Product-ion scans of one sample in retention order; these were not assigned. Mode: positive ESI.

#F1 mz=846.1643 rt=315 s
(213.028, 13), (220.981, 9), (225.146, 26), (226.158, 13), (256.867, 13), (286.898, 10), (288.813, 12), (333.013, 10), (390.874, 10), (432.947, 12), (437.015, 10), (521.721, 10), (599.051, 10), (600.788, 10), (604.855, 9), (608.070, 10), (613.221, 10), (644.009, 100), (645.014, 11), (670.116, 16), (708.932, 10), (712.702, 9)

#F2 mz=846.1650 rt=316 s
(165.015, 13), (225.141, 47), (235.126, 9), (326.994, 10), (355.825, 10), (419.023, 10), (520.013, 9), (575.848, 9), (619.542, 9), (644.012, 100), (646.020, 8), (649.640, 8), (652.991, 12), (653.948, 11), (679.982, 13), (692.974, 9), (695.801, 9), (695.959, 9), (714.885, 9), (719.043, 10), (763.103, 10), (783.054, 10)

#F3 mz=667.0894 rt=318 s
(147.966, 2), (214.912, 3), (413.957, 3), (429.093, 3), (534.973, 2), (539.942, 3), (539.996, 5), (540.050, 2), (546.916, 2), (558.009, 2), (621.999, 56), (622.047, 100), (623.061, 19), (624.023, 4), (624.072, 5)

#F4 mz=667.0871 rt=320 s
(540.014, 10), (622.028, 100), (623.038, 16), (624.026, 3)

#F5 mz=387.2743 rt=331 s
(103.051, 96), (115.958, 68), (116.979, 84), (138.925, 68), (176.892, 57), (207.029, 46), (246.783, 55), (250.975, 54), (263.158, 38), (303.070, 100), (326.058, 69), (349.162, 60), (371.043, 73), (385.270, 50)

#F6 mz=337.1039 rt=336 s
(149.065, 80), (181.119, 68), (198.033, 79), (204.898, 65), (261.094, 25), (267.152, 58), (304.944, 82), (331.210, 100)

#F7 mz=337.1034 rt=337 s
(151.068, 73), (160.055, 100), (210.124, 42), (225.974, 52), (236.051, 42), (250.943, 52), (257.268, 31), (261.098, 65), (262.900, 45), (284.787, 47), (288.028, 75), (313.356, 78), (315.157, 35), (331.223, 36), (333.205, 64)

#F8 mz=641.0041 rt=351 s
(233.016, 28), (254.798, 19), (334.314, 24), (356.851, 20), (371.006, 22), (371.162, 20), (395.474, 24), (398.276, 21), (432.975, 19), (460.285, 21), (477.068, 19), (483.078, 41), (504.721, 22), (515.014, 24), (518.497, 34), (523.113, 21), (579.966, 23), (602.023, 100), (602.744, 21), (603.019, 33), (622.035, 23), (640.996, 33)

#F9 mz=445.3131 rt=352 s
(131.028, 8), (135.110, 5), (147.119, 12), (171.117, 10), (175.151, 7), (187.106, 10), (202.102, 8), (248.882, 7), (341.243, 6), (355.187, 6), (382.823, 7), (401.162, 4), (411.794, 3), (413.144, 6), (426.253, 4), (440.541, 3), (441.167, 7), (445.316, 100)

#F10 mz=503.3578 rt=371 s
(151.016, 7), (163.146, 6), (240.145, 4), (240.936, 7), (241.026, 5), (248.988, 6), (284.153, 4), (284.841, 5), (308.836, 4), (337.161, 3), (338.700, 4), (366.799, 5), (417.155, 13), (422.880, 4), (429.137, 4), (433.023, 4), (448.267, 3), (461.266, 4), (503.353, 100)

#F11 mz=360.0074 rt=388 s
(102.054, 25), (149.026, 19), (158.126, 30), (172.061, 25), (194.976, 12), (214.171, 7), (218.149, 11), (228.126, 30), (240.284, 8), (245.078, 9), (248.124, 9), (258.950, 7), (275.140, 9), (277.239, 12), (279.054, 7), (301.101, 13), (301.143, 100), (302.147, 12), (304.235, 11), (330.271, 12)

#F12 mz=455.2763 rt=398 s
(157.102, 7), (165.088, 7), (173.048, 6), (223.050, 9), (265.166, 7), (289.981, 4), (298.835, 8), (315.026, 6), (321.222, 8), (322.222, 4), (331.205, 6), (337.223, 7), (365.150, 9), (372.913, 4), (375.184, 7), (393.174, 15), (395.026, 7), (395.173, 8), (399.174, 6), (415.143, 6), (416.978, 5), (455.276, 100)

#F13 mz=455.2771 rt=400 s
(165.083, 7), (173.074, 9), (287.933, 9), (289.905, 9), (320.112, 7), (332.976, 8), (339.134, 7), (348.843, 4), (349.953, 9), (435.332, 5), (449.486, 5), (455.273, 100)

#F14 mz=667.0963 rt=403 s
(99.069, 5), (148.018, 7), (162.980, 9), (212.983, 11), (269.159, 6), (295.188, 8), (390.007, 5), (416.976, 5), (425.204, 6), (434.981, 6), (476.989, 6), (494.492, 9), (510.233, 5), (538.137, 7), (540.028, 7), (558.005, 8), (622.018, 100), (623.014, 29), (664.449, 37), (665.363, 6), (665.446, 5), (665.494, 8)

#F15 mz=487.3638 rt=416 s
(164.144, 49), (182.127, 51), (207.086, 42), (235.946, 59), (266.891, 77), (282.060, 34), (297.136, 37), (318.237, 20), (337.002, 100), (438.199, 41)

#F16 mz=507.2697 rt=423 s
(99.082, 6), (139.117, 8), (149.020, 6), (184.911, 4), (195.130, 4), (206.884, 4), (259.003, 5), (267.083, 6), (275.948, 4), (277.087, 7), (290.162, 6), (318.141, 5), (359.165, 4), (371.816, 6), (379.793, 9), (386.461, 8), (387.759, 5), (425.155, 5), (467.140, 4), (477.044, 5), (501.218, 4), (507.275, 100)

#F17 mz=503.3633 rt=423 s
(111.075, 59), (127.072, 62), (133.100, 46), (134.088, 74), (149.134, 41), (153.089, 100), (167.065, 50), (171.109, 96), (172.046, 71), (182.924, 33), (184.906, 48), (213.902, 33), (268.099, 44), (291.285, 54), (310.788, 54), (348.132, 48), (371.312, 26), (373.195, 34), (381.165, 52), (444.896, 41), (445.166, 23), (485.335, 42)

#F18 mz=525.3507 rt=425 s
(133.087, 12), (140.068, 10), (196.060, 7), (259.167, 7), (263.191, 7), (275.880, 6), (276.143, 7), (310.978, 7), (327.959, 8), (379.215, 4), (392.832, 8), (431.283, 9), (442.797, 8), (445.078, 8), (463.797, 8), (473.371, 6), (505.188, 9), (505.339, 14), (520.846, 5), (522.814, 11), (525.345, 100)

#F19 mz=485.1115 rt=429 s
(107.056, 3), (173.078, 3), (204.100, 3), (207.039, 2), (207.069, 3), (209.034, 3), (223.068, 2), (224.076, 3), (225.031, 5), (225.059, 3), (226.053, 4), (227.031, 8), (228.043, 3), (229.056, 2), (270.970, 3), (283.056, 3), (284.049, 5), (299.076, 4), (301.053, 4), (332.123, 3), (339.882, 2), (485.107, 100)

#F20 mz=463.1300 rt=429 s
(149.040, 15), (167.042, 9), (207.031, 42), (208.029, 9), (223.053, 71), (224.053, 8), (224.075, 11), (225.037, 100), (226.044, 25), (227.020, 14), (266.990, 11), (281.053, 55), (282.044, 23), (283.031, 13), (284.024, 7), (284.998, 12), (299.058, 69), (300.061, 25), (301.040, 14), (301.073, 6), (355.049, 10), (355.082, 11)

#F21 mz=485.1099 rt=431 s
(149.044, 24), (204.977, 19), (209.026, 32), (223.060, 82), (224.051, 18), (225.047, 78), (226.046, 94), (227.035, 35), (268.005, 18), (281.072, 26), (282.060, 29), (283.055, 23), (284.026, 17), (285.036, 45), (299.078, 18), (300.075, 22), (301.052, 100), (302.069, 21), (303.065, 16), (343.017, 16), (452.201, 19), (461.282, 17)

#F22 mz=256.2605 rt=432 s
(102.087, 60), (126.113, 93), (145.142, 63), (149.129, 69), (181.136, 70), (199.139, 100), (200.189, 62), (201.862, 52)

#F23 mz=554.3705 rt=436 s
(202.132, 5), (215.104, 5), (232.927, 5), (243.087, 4), (254.083, 7), (285.024, 6), (299.146, 7), (362.932, 5), (378.339, 9), (400.182, 8), (424.219, 5), (447.307, 8), (453.281, 4), (483.979, 4), (495.316, 7), (552.359, 9), (554.376, 100)

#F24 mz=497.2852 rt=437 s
(138.996, 72), (152.993, 87), (154.913, 100), (161.068, 74), (181.999, 44), (213.105, 79), (216.139, 75), (217.091, 57), (219.099, 88), (253.064, 61), (253.153, 78), (283.125, 71), (292.176, 68), (299.170, 33), (331.910, 84), (338.201, 66), (351.254, 42), (385.199, 88), (387.262, 57), (436.168, 90), (493.884, 28), (495.301, 71)

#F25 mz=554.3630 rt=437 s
(143.028, 85), (157.137, 51), (202.834, 62), (223.059, 35), (242.861, 48), (249.128, 24), (250.237, 39), (275.765, 31), (291.196, 58), (315.147, 58), (340.341, 58), (371.224, 84), (389.263, 39), (390.261, 75), (447.292, 41), (460.805, 45), (477.013, 38), (497.269, 59), (497.328, 34), (498.297, 100), (551.387, 80), (551.524, 46)

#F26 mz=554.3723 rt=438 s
(117.089, 10), (232.011, 9), (313.060, 5), (369.325, 6), (387.234, 9), (447.264, 7), (461.367, 6), (471.965, 3), (477.064, 4), (488.296, 4), (497.215, 7), (497.285, 13), (503.302, 6), (506.332, 7), (526.184, 5), (551.878, 5), (554.372, 100)

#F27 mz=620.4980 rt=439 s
(124.002, 8), (245.937, 6), (247.932, 6), (289.942, 13), (291.922, 5), (292.923, 5), (331.954, 13), (334.242, 8), (351.972, 10), (352.249, 8), (352.946, 7), (393.969, 19), (413.976, 15), (415.975, 22), (455.993, 21), (457.989, 9), (475.990, 29), (477.992, 48), (478.986, 8), (540.012, 100), (541.006, 11), (558.014, 42)

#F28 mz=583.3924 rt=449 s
(146.977, 65), (165.088, 100), (178.941, 62), (195.066, 51), (208.865, 79), (242.095, 31), (307.142, 66), (313.955, 68), (341.946, 56), (387.292, 56), (406.020, 63), (414.969, 34), (471.127, 57), (501.984, 46), (503.386, 44), (505.371, 82), (506.398, 71), (515.242, 58), (529.133, 37), (580.407, 53), (581.149, 63)

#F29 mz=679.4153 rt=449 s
(148.017, 11), (162.064, 8), (186.960, 8), (205.042, 9), (235.132, 15), (281.282, 12), (324.181, 17), (338.297, 8), (346.239, 9), (350.246, 11), (385.277, 8), (416.206, 16), (423.201, 12), (441.176, 9), (459.451, 9), (504.380, 10), (572.436, 12), (623.486, 11), (629.345, 9), (655.331, 8), (677.346, 12), (679.406, 100)

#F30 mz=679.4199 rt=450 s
(122.054, 10), (133.097, 5), (149.050, 5), (152.059, 6), (165.164, 7), (169.115, 7), (189.161, 7), (267.120, 5), (268.127, 6), (283.839, 7), (324.031, 5), (324.228, 8), (357.210, 4), (366.257, 5), (388.330, 7), (393.243, 6), (403.239, 5), (505.316, 5), (508.554, 4), (621.418, 7), (648.434, 4), (679.411, 100)

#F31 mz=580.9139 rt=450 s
(193.046, 52), (215.126, 69), (224.064, 53), (261.920, 51), (307.964, 68), (372.216, 44), (381.297, 58), (386.807, 62), (389.194, 48), (389.244, 100), (429.304, 79), (449.292, 51), (474.993, 61), (488.315, 43), (495.259, 47), (510.308, 70), (518.749, 63), (545.345, 84), (555.237, 100), (563.383, 67), (578.406, 34), (579.356, 43)

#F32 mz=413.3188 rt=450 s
(102.056, 21), (155.013, 5), (172.064, 14), (218.073, 9), (251.855, 9), (386.319, 6), (413.316, 100)

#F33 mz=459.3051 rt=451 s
(116.070, 4), (162.007, 11), (177.087, 7), (206.081, 4), (299.041, 6), (299.074, 7), (321.204, 4), (366.308, 10), (398.282, 4), (403.224, 7), (457.355, 8), (459.307, 100)

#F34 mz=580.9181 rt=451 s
(120.098, 40), (132.099, 48), (230.970, 30), (232.157, 33), (233.149, 45), (233.169, 34), (243.144, 59), (250.139, 28), (305.065, 48), (313.193, 31), (331.206, 37), (388.112, 50), (447.294, 100), (479.368, 30), (501.274, 29), (505.330, 42), (506.364, 31), (523.311, 35), (539.043, 34), (563.367, 29), (578.356, 29), (578.578, 29)

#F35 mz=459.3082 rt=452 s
(140.898, 8), (184.074, 9), (201.043, 13), (203.018, 7), (363.242, 9), (377.249, 7), (389.224, 6), (414.172, 5), (418.253, 6), (457.359, 7), (459.310, 100)

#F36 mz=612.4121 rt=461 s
(101.096, 5), (116.077, 9), (117.088, 9), (233.173, 5), (297.209, 9), (330.289, 7), (331.201, 5), (337.285, 7), (340.196, 7), (350.222, 9), (367.953, 5), (371.259, 7), (389.220, 6), (428.902, 7), (447.295, 6), (448.315, 9), (483.327, 5), (545.105, 7), (577.529, 7), (609.346, 7), (610.415, 11), (612.412, 100)

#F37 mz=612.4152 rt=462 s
(121.101, 6), (176.064, 5), (184.982, 5), (197.126, 5), (215.167, 6), (228.202, 5), (230.144, 8), (233.174, 5), (282.266, 9), (296.252, 5), (301.138, 5), (312.141, 8), (355.137, 5), (371.279, 5), (389.267, 6), (447.302, 5), (492.311, 5), (530.362, 7), (549.246, 6), (549.576, 7), (589.280, 5), (612.412, 100)

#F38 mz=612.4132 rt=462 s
(118.142, 7), (144.108, 5), (148.061, 5), (157.124, 5), (231.169, 9), (237.220, 4), (261.151, 4), (265.072, 4), (295.189, 4), (353.266, 3), (372.232, 5), (389.255, 6), (402.238, 4), (412.298, 7), (457.267, 3), (517.305, 6), (526.204, 4), (531.996, 5), (551.999, 5), (563.385, 4), (609.908, 3), (612.417, 100)

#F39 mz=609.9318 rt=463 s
(117.089, 81), (173.048, 51), (195.169, 49), (196.163, 48), (251.232, 43), (265.056, 41), (309.247, 39), (335.241, 54), (354.223, 81), (361.027, 45), (369.307, 43), (371.151, 39), (371.226, 63), (445.275, 41), (447.297, 52), (448.303, 100), (523.392, 50), (564.388, 37), (571.005, 46), (606.496, 48), (607.295, 43), (607.389, 56)

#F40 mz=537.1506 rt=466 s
(167.060, 7), (207.031, 20), (223.060, 72), (224.065, 15), (225.041, 65), (227.038, 10), (266.997, 65), (267.999, 17), (268.986, 13), (281.048, 44), (282.049, 9), (283.046, 10), (285.007, 92), (286.007, 34), (287.006, 14), (297.080, 7), (299.060, 60), (300.061, 14), (355.067, 100), (356.068, 30), (357.066, 26), (371.100, 11)

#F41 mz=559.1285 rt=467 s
(149.045, 2), (207.028, 3), (209.023, 2), (223.059, 3), (224.058, 3), (225.043, 7), (226.052, 3), (227.034, 5), (266.998, 2), (268.000, 3), (269.000, 3), (282.043, 2), (285.008, 4), (287.009, 4), (288.003, 2), (299.055, 5), (300.057, 2), (301.061, 3), (356.074, 3), (357.064, 6), (358.065, 3), (559.132, 100)

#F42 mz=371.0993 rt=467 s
(150.057, 10), (151.025, 11), (169.032, 17), (171.027, 10), (254.041, 10), (255.173, 9), (267.001, 93), (267.996, 16), (268.982, 31), (270.985, 8), (278.986, 10), (281.052, 18), (282.051, 17), (283.041, 19), (285.012, 100), (286.007, 38), (286.992, 18), (287.017, 23), (299.063, 35), (300.062, 12), (301.057, 13), (355.074, 15)

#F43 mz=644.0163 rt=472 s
(121.014, 20), (126.014, 18), (132.985, 15), (143.089, 15), (145.103, 16), (171.009, 17), (171.098, 14), (262.284, 13), (263.046, 22), (273.075, 12), (334.274, 14), (362.255, 12), (498.499, 14), (500.470, 39), (641.355, 17), (641.431, 93), (641.867, 30), (641.929, 100), (641.979, 41), (642.028, 24), (642.376, 32), (642.452, 41)

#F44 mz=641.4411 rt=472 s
(115.106, 25), (255.232, 13), (262.869, 15), (308.237, 17), (339.215, 13), (361.267, 32), (362.195, 22), (374.242, 15), (374.264, 16), (374.759, 13), (389.203, 16), (389.231, 13), (391.292, 15), (411.925, 13), (447.315, 19), (516.373, 17), (516.441, 16), (519.515, 14), (523.246, 14), (602.259, 13), (639.488, 21), (641.447, 100)

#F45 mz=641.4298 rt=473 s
(97.110, 9), (115.073, 8), (121.012, 8), (126.023, 7), (128.951, 4), (153.007, 5), (163.142, 6), (173.104, 6), (256.809, 6), (289.001, 6), (301.898, 4), (331.202, 5), (339.042, 5), (374.248, 5), (379.001, 5), (518.517, 17), (545.390, 4), (566.166, 5), (624.471, 11), (639.281, 14), (639.526, 5), (641.438, 100)

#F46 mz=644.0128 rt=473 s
(126.036, 4), (171.013, 5), (262.238, 3), (294.922, 4), (319.276, 6), (334.328, 3), (347.298, 5), (398.155, 4), (477.027, 4), (500.485, 5), (516.483, 3), (519.495, 4), (536.455, 4), (607.394, 4), (633.186, 6), (641.237, 3), (641.428, 70), (641.839, 8), (641.931, 100), (642.434, 29), (642.482, 6), (644.007, 7)

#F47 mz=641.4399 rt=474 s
(117.060, 59), (126.003, 64), (159.114, 77), (165.160, 76), (175.165, 95), (195.179, 59), (271.129, 56), (281.275, 60), (292.857, 54), (296.176, 56), (297.236, 56), (321.244, 69), (391.264, 70), (421.075, 66), (431.915, 60), (500.462, 100), (518.482, 67), (519.439, 77), (561.353, 58), (562.334, 54), (625.491, 67), (638.600, 56)

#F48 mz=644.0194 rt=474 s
(147.104, 9), (172.020, 9), (245.230, 8), (263.295, 8), (274.276, 7), (335.282, 10), (374.190, 8), (392.350, 8), (449.287, 8), (502.533, 9), (518.472, 9), (518.502, 13), (519.543, 7), (523.746, 8), (553.345, 7), (640.866, 6), (641.130, 10), (641.427, 100), (641.932, 89), (642.395, 29), (642.457, 19), (644.016, 7)

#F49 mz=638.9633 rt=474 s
(148.018, 58), (157.117, 49), (173.078, 32), (175.146, 56), (207.138, 39), (233.179, 100), (269.864, 48), (273.166, 32), (340.284, 45), (389.255, 46), (390.246, 44), (411.094, 68), (416.026, 44), (428.720, 39), (430.305, 51), (437.000, 51), (447.308, 58), (526.499, 45), (563.385, 39), (576.882, 39), (604.747, 32), (636.396, 36)

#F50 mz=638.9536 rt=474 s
(127.082, 100), (147.992, 86), (196.857, 95), (200.964, 48), (231.161, 54), (237.203, 62), (274.251, 43), (294.936, 53), (313.083, 38), (313.199, 42), (322.952, 61), (337.949, 41), (371.041, 56), (391.013, 42), (429.263, 47), (448.283, 71), (506.332, 43), (559.022, 45), (560.983, 51), (564.370, 48), (621.408, 59), (636.396, 54)

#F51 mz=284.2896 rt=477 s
(119.087, 9), (134.102, 15), (284.294, 100)

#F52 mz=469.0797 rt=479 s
(109.094, 11), (142.127, 10), (186.024, 8), (226.036, 7), (254.830, 7), (302.810, 12), (308.195, 7), (326.976, 9), (341.004, 12), (342.007, 9), (360.976, 9), (375.000, 8), (385.243, 8), (386.296, 8), (387.290, 7), (469.076, 100)

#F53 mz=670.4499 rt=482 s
(126.023, 10), (147.076, 13), (162.019, 19), (235.077, 12), (242.843, 9), (245.208, 13), (267.032, 15), (297.086, 10), (321.169, 9), (334.123, 9), (362.274, 9), (401.104, 10), (461.128, 11), (506.723, 10), (528.502, 12), (590.418, 9), (615.086, 9), (622.024, 24), (623.039, 12), (623.460, 9), (668.536, 10), (670.451, 100)

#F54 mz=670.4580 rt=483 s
(133.101, 8), (157.113, 7), (254.095, 7), (280.242, 9), (299.133, 6), (319.100, 5), (321.168, 5), (331.205, 7), (346.789, 6), (388.248, 7), (389.255, 6), (390.250, 5), (448.289, 7), (505.325, 6), (546.548, 5), (621.415, 5), (622.022, 22), (622.114, 6), (623.033, 9), (627.197, 5), (668.504, 5), (670.455, 100)

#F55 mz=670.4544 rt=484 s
(176.133, 38), (213.908, 35), (217.101, 35), (262.232, 41), (290.284, 49), (312.190, 37), (312.269, 36), (349.278, 39), (353.210, 34), (412.243, 53), (496.869, 40), (505.344, 61), (518.496, 36), (521.183, 42), (530.521, 36), (565.975, 39), (621.976, 53), (622.040, 62), (622.080, 40), (623.043, 100), (667.568, 42), (668.500, 40)

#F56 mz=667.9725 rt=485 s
(117.092, 22), (123.104, 24), (148.033, 20), (216.909, 19), (221.086, 26), (244.155, 25), (319.196, 24), (339.289, 21), (357.005, 28), (370.720, 29), (389.247, 25), (393.279, 22), (448.287, 21), (466.990, 24), (541.310, 21), (551.334, 21), (564.371, 20), (621.412, 32), (622.023, 100), (622.064, 38), (624.035, 26), (664.434, 39)

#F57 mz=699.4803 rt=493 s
(110.071, 68), (132.986, 81), (201.874, 55), (210.077, 100), (237.218, 95), (279.138, 48), (283.172, 66), (294.243, 63), (328.143, 66), (367.804, 74), (378.191, 76), (389.255, 53), (392.254, 78), (446.732, 62), (448.302, 64), (516.679, 49), (547.313, 79), (551.351, 56), (660.995, 57), (679.469, 52), (679.497, 57), (696.447, 59)

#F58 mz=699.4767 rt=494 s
(101.097, 5), (101.114, 6), (149.102, 6), (172.037, 5), (186.879, 7), (231.023, 5), (251.226, 5), (290.136, 8), (312.143, 7), (313.206, 8), (349.270, 8), (389.232, 7), (404.246, 4), (405.773, 4), (419.358, 5), (422.198, 6), (446.712, 4), (447.290, 4), (592.865, 6), (657.009, 4), (695.565, 4), (699.475, 100)

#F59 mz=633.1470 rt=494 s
(152.139, 2), (223.065, 3), (224.063, 4), (225.039, 3), (225.063, 3), (227.034, 3), (266.996, 2), (269.001, 3), (281.051, 3), (286.013, 3), (287.002, 2), (300.061, 3), (342.021, 2), (355.070, 8), (356.065, 6), (357.066, 7), (359.069, 3), (371.089, 2), (373.092, 4), (397.229, 3), (431.083, 4), (633.148, 100)

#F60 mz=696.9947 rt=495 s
(117.094, 100), (157.129, 36), (190.089, 24), (211.086, 24), (228.108, 27), (282.819, 32), (313.220, 24), (334.159, 25), (341.925, 26), (390.276, 25), (505.350, 30), (603.517, 31), (635.076, 34), (677.366, 24), (677.493, 32), (679.428, 32), (693.322, 26), (693.392, 32), (693.503, 28), (694.478, 31), (694.503, 39), (694.546, 37)

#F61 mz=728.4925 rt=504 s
(101.064, 73), (115.069, 77), (127.110, 55), (156.029, 56), (184.062, 50), (213.222, 49), (226.870, 90), (284.809, 100), (289.231, 61), (291.191, 57), (317.292, 51), (360.876, 47), (389.292, 54), (392.217, 62), (557.175, 49), (561.024, 48), (564.489, 47), (619.803, 47), (627.481, 66), (665.477, 67), (724.640, 49), (726.552, 52)

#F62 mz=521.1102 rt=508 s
(207.027, 15), (208.029, 5), (209.011, 6), (209.037, 6), (223.062, 52), (224.065, 12), (225.040, 100), (226.041, 15), (227.004, 5), (227.038, 10), (281.013, 12), (281.050, 25), (282.049, 20), (299.018, 12), (299.060, 45), (300.058, 13), (301.061, 9), (302.091, 4), (305.126, 12), (360.044, 4), (361.187, 8), (362.200, 6)

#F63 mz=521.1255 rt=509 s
(137.054, 6), (190.897, 6), (191.010, 7), (207.031, 35), (209.025, 5), (217.051, 6), (223.061, 44), (224.067, 10), (225.040, 100), (226.036, 7), (227.023, 5), (227.047, 10), (281.046, 33), (283.040, 10), (287.811, 5), (293.056, 5), (299.060, 43), (300.057, 20), (305.125, 9), (317.063, 4), (361.190, 27), (362.195, 6)

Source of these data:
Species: Oculina patagonica
Mass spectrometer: maXis
Run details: treatment: V. coralliilyticus alone in membrane; material: coral tissue; setting: 28 °C; method: C18 reversed phase, ESI positive, maXis Q-TOF
Dataset: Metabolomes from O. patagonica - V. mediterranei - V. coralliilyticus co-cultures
